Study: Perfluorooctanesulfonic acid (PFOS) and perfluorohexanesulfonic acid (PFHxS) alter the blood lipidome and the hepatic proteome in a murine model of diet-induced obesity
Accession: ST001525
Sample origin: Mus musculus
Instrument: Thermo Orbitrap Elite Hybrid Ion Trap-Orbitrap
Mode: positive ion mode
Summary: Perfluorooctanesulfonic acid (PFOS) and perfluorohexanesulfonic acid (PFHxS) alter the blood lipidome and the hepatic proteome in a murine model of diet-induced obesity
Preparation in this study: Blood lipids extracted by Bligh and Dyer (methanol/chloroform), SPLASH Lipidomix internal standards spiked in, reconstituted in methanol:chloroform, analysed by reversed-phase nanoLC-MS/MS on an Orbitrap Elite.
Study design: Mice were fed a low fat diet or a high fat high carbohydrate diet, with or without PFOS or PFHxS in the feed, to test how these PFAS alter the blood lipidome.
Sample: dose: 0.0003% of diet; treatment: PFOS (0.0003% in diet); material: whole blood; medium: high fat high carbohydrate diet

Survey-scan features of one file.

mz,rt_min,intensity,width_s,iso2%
500.933,53.26,1.4e3,88,-
1004.282,53.26,1.3e3,41,-
1007.241,53.26,1.2e3,60,-
933.222,53.26,1.1e3,57,-
839.196,53.26,1.1e3,42,-
855.246,53.26,1.0e3,41,-
908.237,53.28,2.8e3,51,-
761.203,53.28,1.4e3,54,-
430.888,53.31,4.7e3,45,-
1147.325,53.31,4.5e3,65,-
432.885,53.31,4.3e3,50,-
929.264,53.31,2.0e3,62,-
530.138,53.31,1.3e3,54,-
790.491,53.37,1.4e3,33,-
704.210,53.37,1.4e3,41,-
722.474,53.37,1.3e3,72,-
767.002,53.37,1.2e3,45,-
724.453,53.37,1.1e3,37,-
889.580,53.37,8.8e2,41,-
782.225,53.43,5.4e3,46,-
793.522,53.43,4.4e3,63,-
815.536,53.43,3.5e3,68,-
1003.283,53.43,2.6e3,63,-
702.213,53.43,2.5e3,80,-
727.484,53.43,2.0e3,27,-
860.063,53.43,1.8e3,56,-
764.177,53.43,1.4e3,95,-
830.517,53.43,1.2e3,18,-
836.199,53.46,2.6e3,64,-
838.552,53.46,1.6e3,66,-
700.460,53.46,1.4e3,54,-
802.161,53.46,1.2e3,53,-
804.514,53.46,1.1e3,64,-
812.506,53.46,1.1e3,36,-
686.182,53.48,2.6e3,68,-
746.466,53.48,1.3e3,72,-
478.330,53.51,1.2e4,4,-
852.248,53.51,8.4e3,67,-
854.246,53.51,2.1e3,71,-
859.562,53.51,1.6e3,55,-
1041.267,53.51,1.2e3,24,-
744.988,53.51,1.2e3,66,-
857.516,53.51,9.9e2,20,-
780.525,53.51,9.3e2,49,-
708.169,53.51,8.9e2,33,-
1152.281,53.51,8.7e2,20,-
794.024,53.53,3.5e3,68,-
772.012,53.53,2.8e3,50,-
703.214,53.53,1.6e3,59,-
826.525,53.53,1.6e3,46,-
768.480,53.53,1.4e3,55,-
802.036,53.53,1.4e3,62,-
872.564,53.53,1.2e3,101,-
722.975,53.53,1.2e3,41,-
653.142,53.53,1.2e3,60,-
882.077,53.53,1.0e3,39,-
816.037,53.61,3.1e3,75,-
749.998,53.61,2.2e3,53,-
766.500,53.61,1.2e3,54,-
859.532,53.61,1.2e3,22,-
700.962,53.61,1.1e3,55,-
653.195,53.61,8.8e2,25,-
838.050,53.67,2.6e3,80,-
948.219,53.67,2.1e3,67,-
434.882,53.67,1.9e3,19,-
744.486,53.67,1.8e3,54,-
1261.326,53.67,1.8e3,21,-
875.199,53.67,1.7e3,17,-
846.062,53.67,1.0e3,54,-
824.050,53.71,1.2e3,69,-
768.981,53.71,1.1e3,30,-
788.509,53.71,1.1e3,36,-
805.015,53.71,1.0e3,21,-
702.941,53.71,9.9e2,42,-
768.818,53.71,8.9e2,17,-
849.042,53.71,8.7e2,27,-
546.282,53.77,2.1e3,128,-
772.514,53.77,1.6e3,84,-
437.193,53.77,1.3e3,54,-
650.402,53.77,1.2e3,89,-
780.466,53.77,1.1e3,45,-
783.002,53.77,1.0e3,41,-
754.477,53.77,1.0e3,22,-
835.040,53.77,1.0e3,30,-
628.195,53.79,9.9e2,60,-
557.094,53.79,9.4e2,48,-
846.565,53.85,9.3e2,51,-
868.576,53.85,8.7e2,11,-
827.029,53.97,8.8e2,23,-
360.324,54.05,1.1e3,32,-
529.399,54.08,1.5e3,52,-
805.015,54.08,9.3e2,17,-
904.555,54.13,9.1e2,11,-
356.073,54.46,1.7e3,13,-
432.885,54.71,4.8e3,9,-
430.888,54.73,4.9e3,9,-
428.891,54.73,2.4e3,9,-
